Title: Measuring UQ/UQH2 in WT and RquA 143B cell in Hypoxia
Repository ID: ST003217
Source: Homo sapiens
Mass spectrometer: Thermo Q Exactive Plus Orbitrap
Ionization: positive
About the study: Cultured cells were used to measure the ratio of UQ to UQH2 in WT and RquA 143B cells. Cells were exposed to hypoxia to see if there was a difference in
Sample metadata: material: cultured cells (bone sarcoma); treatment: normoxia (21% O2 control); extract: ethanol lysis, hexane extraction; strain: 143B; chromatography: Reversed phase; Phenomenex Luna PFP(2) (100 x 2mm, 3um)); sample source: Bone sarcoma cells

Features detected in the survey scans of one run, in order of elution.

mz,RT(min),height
780.050,2.76,6.0e4
733.452,2.76,1.8e5
839.643,2.76,1.1e5
786.298,2.76,1.0e5
731.575,2.76,9.1e4
765.526,2.76,9.0e4
732.205,2.76,8.7e4
707.444,2.76,6.6e4
600.608,2.76,4.2e4
760.040,2.76,4.1e4
779.050,2.76,7.9e4
765.041,2.76,5.5e4
786.483,2.76,1.3e5
848.670,2.76,8.0e4
758.458,2.77,1.9e5
805.552,2.77,7.9e4
764.595,2.77,1.5e5
846.627,2.77,5.9e4
849.658,2.77,5.9e4
853.681,2.77,5.3e4
786.368,2.77,9.7e4
768.037,2.77,4.0e4
647.456,2.77,1.1e5
858.602,2.78,8.3e4
633.635,2.78,7.7e4
601.521,2.78,6.8e4
777.537,2.78,9.8e4
630.628,2.79,9.6e4
714.457,2.79,5.0e4
628.535,2.79,5.5e4
843.687,2.79,7.7e4
805.546,2.79,7.4e4
679.541,2.79,7.1e4
731.571,2.79,1.0e5
876.554,2.79,4.0e4
732.771,2.80,1.5e5
761.875,2.80,4.7e4
706.744,2.80,4.7e4
808.466,2.80,7.2e4
714.465,2.80,4.9e4
787.014,2.80,4.3e4
848.672,2.80,8.4e4
706.794,2.80,6.8e4
664.531,2.80,6.4e4
694.568,2.80,4.6e4
739.017,2.80,4.6e4
733.827,2.80,8.9e4
787.491,2.80,4.9e4
870.552,2.80,4.0e4
852.676,2.80,8.1e4
859.612,2.80,4.3e4
844.532,2.81,5.4e4
848.654,2.81,8.0e4
817.592,2.81,8.6e4
805.563,2.81,7.1e4
782.052,2.81,5.4e4
761.301,2.81,7.2e4
733.774,2.81,5.9e4
606.547,2.81,5.4e4
768.042,2.82,4.3e4
777.555,2.82,7.1e4
767.047,2.82,4.3e4
764.614,2.82,1.6e5
765.546,2.83,6.9e4
694.568,2.83,4.5e4
840.647,2.83,8.6e4
722.602,2.83,1.0e5
664.444,2.83,6.9e4
848.672,2.83,8.1e4
647.457,2.83,7.6e4
853.676,2.84,4.0e4
630.627,2.84,1.3e5
731.567,2.84,1.1e5
616.635,2.84,7.8e4
760.470,2.84,2.0e5
840.668,2.84,7.7e4
706.795,2.84,6.1e4
760.035,2.84,5.1e4
761.876,2.85,4.0e4
805.555,2.85,8.2e4
653.550,2.85,3.9e4
733.453,2.85,1.6e5
707.446,2.85,5.4e4
768.041,2.85,4.0e4
801.669,2.85,1.3e5
858.604,2.85,6.7e4
655.565,2.85,3.9e4
786.484,2.86,1.5e5
848.654,2.86,8.9e4
744.044,2.86,4.4e4
723.532,2.86,4.2e4
725.529,2.86,4.1e4
848.507,2.86,4.3e4
839.642,2.86,8.8e4
846.629,2.86,6.5e4
706.794,2.86,6.5e4
884.613,2.86,5.7e4
849.658,2.86,4.9e4
664.448,2.86,4.8e4
782.046,2.86,4.4e4
786.366,2.86,9.8e4
698.556,2.86,7.3e4
860.511,2.86,7.0e4
773.037,2.86,4.4e4
801.052,2.86,4.1e4
677.552,2.87,1.1e5
731.574,2.87,1.1e5
787.489,2.87,4.3e4
766.032,2.87,4.0e4
808.467,2.87,8.1e4
733.451,2.87,1.5e5
826.677,2.87,1.1e5
868.675,2.87,6.5e4
777.555,2.87,9.1e4
714.539,2.87,5.0e4
843.688,2.87,8.6e4
760.219,2.87,4.9e4
680.554,2.87,4.7e4
848.652,2.88,6.4e4
853.678,2.88,4.2e4
601.518,2.89,6.9e4
776.552,2.89,8.5e4
604.528,2.89,7.0e4
786.298,2.89,9.4e4
733.350,2.90,1.0e5
731.558,2.90,9.6e4
724.530,2.90,6.5e4
734.454,2.90,4.6e4
664.529,2.90,6.2e4
758.347,2.90,1.4e5
786.368,2.90,9.6e4
760.218,2.90,5.2e4
776.541,2.90,7.7e4
817.568,2.91,8.0e4
865.649,2.91,7.6e4
887.559,2.91,6.8e4
768.038,2.91,4.9e4
745.041,2.91,4.8e4
753.040,2.91,4.0e4
750.642,2.91,1.2e5
816.591,2.92,1.2e5
724.528,2.92,7.2e4
777.661,2.92,4.2e4
786.367,2.92,8.5e4
765.525,2.92,8.8e4
786.298,2.92,8.3e4
732.902,2.92,7.2e4
848.650,2.92,6.9e4
781.047,2.92,4.8e4
732.772,2.93,1.3e5
860.512,2.93,6.3e4
846.621,2.93,4.7e4
647.455,2.93,1.8e5
664.444,2.93,1.1e5
767.046,2.93,4.0e4
630.618,2.93,1.6e5
633.635,2.93,7.6e4
805.557,2.93,6.7e4
765.544,2.94,6.6e4
630.630,2.94,1.1e5
776.545,2.94,9.4e4
848.652,2.94,7.4e4
733.774,2.94,5.3e4
777.651,2.94,5.2e4
775.027,2.94,4.7e4
733.285,2.95,8.9e4
840.648,2.95,8.4e4
858.602,2.95,6.7e4
731.582,2.95,8.8e4
782.054,2.95,4.3e4
817.591,2.95,9.7e4
706.794,2.95,5.8e4
848.511,2.95,4.3e4
780.051,2.95,7.1e4
860.502,2.96,6.6e4
844.533,2.96,5.2e4
731.575,2.96,8.5e4
892.681,2.96,6.6e4
842.519,2.96,5.6e4
887.555,2.96,5.4e4
750.642,2.97,1.2e5
840.644,2.97,5.7e4
801.052,2.97,4.3e4
870.548,2.97,4.3e4
882.603,2.97,4.2e4
733.826,2.98,9.0e4
829.691,2.98,5.8e4
793.062,2.98,5.3e4
731.565,2.98,9.1e4
861.499,2.98,6.4e4
765.527,2.98,8.1e4
630.629,2.99,1.1e5
786.040,2.99,4.1e4
771.054,2.99,3.9e4
841.703,2.99,6.4e4
647.457,2.99,1.2e5
664.444,2.99,1.0e5
782.052,3.00,4.5e4
616.634,3.01,5.9e4
853.677,3.01,4.6e4
776.554,3.01,7.5e4
840.666,3.01,7.3e4
827.678,3.01,6.0e4
767.046,3.01,4.2e4
858.617,3.01,6.8e4
793.064,3.01,4.4e4
630.618,3.02,8.8e4
805.565,3.02,6.0e4
844.533,3.02,5.1e4
764.596,3.03,1.5e5
860.512,3.03,6.6e4
841.699,3.03,6.0e4
761.034,3.03,4.3e4
805.549,3.03,8.5e4
788.044,3.03,4.5e4
787.005,3.03,4.2e4
840.645,3.03,6.5e4
777.658,3.03,5.2e4
816.558,3.04,1.2e5
773.038,3.04,4.3e4
876.554,3.04,4.1e4
865.641,3.04,6.1e4
841.708,3.04,5.6e4
782.052,3.05,4.5e4
848.510,3.05,4.1e4
827.677,3.06,6.1e4
773.034,3.06,5.2e4
809.429,3.06,3.9e4
860.500,3.06,6.5e4
771.065,3.06,4.0e4
731.573,3.07,1.0e5
848.650,3.07,6.9e4
761.300,3.07,5.3e4
804.546,3.07,9.3e4
616.635,3.07,4.2e4
854.559,3.07,4.2e4
741.557,3.07,7.1e4
765.544,3.07,6.7e4
844.681,3.07,5.6e4
761.874,3.08,4.6e4
849.652,3.08,4.9e4
839.648,3.08,7.6e4
630.618,3.08,6.9e4
773.039,3.09,4.2e4
846.624,3.09,6.0e4
817.590,3.09,9.7e4
849.659,3.09,5.2e4
764.614,3.09,1.7e5
843.677,3.09,7.8e4
805.565,3.09,6.4e4
860.509,3.09,5.9e4
840.665,3.09,8.3e4
664.530,3.09,6.5e4
846.629,3.10,6.9e4
630.631,3.10,8.0e4
858.602,3.10,6.6e4
848.652,3.10,6.5e4
630.620,3.11,1.3e5
647.455,3.11,9.0e4
664.445,3.11,8.4e4
633.637,3.11,5.9e4
750.618,3.12,1.3e5
764.613,3.12,1.5e5
843.687,3.12,7.6e4
846.615,3.12,6.7e4
751.544,3.12,5.2e4
694.568,3.12,4.2e4
882.596,3.12,4.1e4
804.554,3.12,9.2e4
761.300,3.12,5.6e4
858.620,3.13,7.6e4
865.655,3.13,6.8e4
731.577,3.13,9.9e4
706.281,3.13,4.1e4
655.564,3.13,5.8e4
761.035,3.13,4.3e4
841.702,3.13,6.2e4
780.049,3.13,5.5e4
884.613,3.14,4.8e4
816.589,3.14,1.7e5
722.592,3.14,1.3e5
856.581,3.14,5.9e4
751.538,3.14,5.3e4
876.550,3.14,4.1e4
801.668,3.14,1.4e5
758.855,3.14,1.3e5
849.661,3.14,5.1e4
664.531,3.15,5.8e4
758.043,3.15,4.5e4
804.549,3.15,9.9e4
829.689,3.15,6.1e4
865.640,3.15,5.8e4
764.612,3.15,1.8e5
758.798,3.15,1.1e5
848.671,3.15,9.5e4
852.683,3.15,8.2e4
628.536,3.15,6.3e4
647.456,3.15,1.4e5
840.668,3.15,7.2e4
601.520,3.16,7.2e4
890.676,3.16,3.9e4
732.207,3.17,4.2e4
876.548,3.17,4.0e4
732.902,3.17,5.1e4
616.633,3.17,5.8e4
849.657,3.17,5.4e4
892.678,3.17,5.4e4
750.622,3.18,1.1e5
630.627,3.18,1.7e5
633.639,3.18,7.9e4
631.623,3.18,7.8e4
767.046,3.19,4.2e4
804.541,3.19,9.0e4
841.702,3.19,6.6e4
771.063,3.19,4.6e4
751.543,3.19,5.7e4
886.524,3.19,4.1e4
737.576,3.20,5.9e4
793.066,3.20,4.2e4
846.614,3.20,6.1e4
902.558,3.20,4.0e4
773.039,3.20,4.9e4
809.430,3.20,4.0e4
765.528,3.20,7.7e4
758.202,3.20,5.5e4
844.533,3.21,5.4e4
870.547,3.21,3.9e4
795.055,3.21,4.3e4
788.049,3.21,4.1e4
840.658,3.22,8.7e4
712.524,3.22,4.2e4
738.533,3.22,4.8e4
787.004,3.22,4.0e4
846.627,3.22,6.2e4
782.056,3.22,4.1e4
664.530,3.22,5.8e4
816.583,3.23,1.2e5
771.065,3.23,4.8e4
765.545,3.23,6.8e4
852.674,3.23,6.7e4
805.567,3.23,5.9e4
861.500,3.24,4.8e4
876.549,3.24,4.5e4
647.456,3.24,1.5e5
774.032,3.24,5.3e4
777.555,3.25,7.3e4
852.687,3.25,7.3e4
848.649,3.25,7.3e4
846.614,3.25,6.6e4
759.287,3.25,6.6e4
780.050,3.25,5.1e4
788.046,3.25,4.4e4
816.589,3.25,1.3e5
842.519,3.25,5.2e4
751.539,3.25,5.0e4
771.054,3.25,4.5e4
886.526,3.25,4.0e4
792.066,3.26,4.4e4
840.644,3.26,6.5e4
732.902,3.26,4.9e4
731.575,3.27,1.0e5
848.673,3.27,8.7e4
751.550,3.27,4.6e4
777.536,3.27,7.5e4
856.581,3.27,5.9e4
884.612,3.27,4.2e4
732.206,3.27,4.0e4
843.672,3.28,8.6e4
876.549,3.28,4.2e4
829.692,3.28,5.3e4
892.679,3.28,5.5e4
858.606,3.28,4.7e4
861.496,3.28,4.5e4
648.456,3.28,4.2e4
750.619,3.29,1.2e5
852.677,3.29,7.0e4
777.645,3.29,5.7e4
805.569,3.29,6.0e4
843.691,3.29,7.4e4
902.564,3.29,4.2e4
760.032,3.30,4.1e4
722.584,3.30,1.3e5
887.558,3.30,7.3e4
858.491,3.30,5.3e4
793.070,3.30,4.3e4
884.612,3.30,4.1e4
630.629,3.31,1.7e5
633.639,3.31,7.2e4
840.669,3.31,6.7e4
761.033,3.31,4.0e4
848.648,3.32,7.7e4
844.532,3.32,4.9e4
771.061,3.32,4.1e4
882.602,3.32,4.3e4
860.509,3.32,6.4e4
777.538,3.32,9.0e4
760.295,3.32,8.1e4
805.563,3.32,7.0e4
861.498,3.32,4.3e4
758.282,3.33,1.4e5
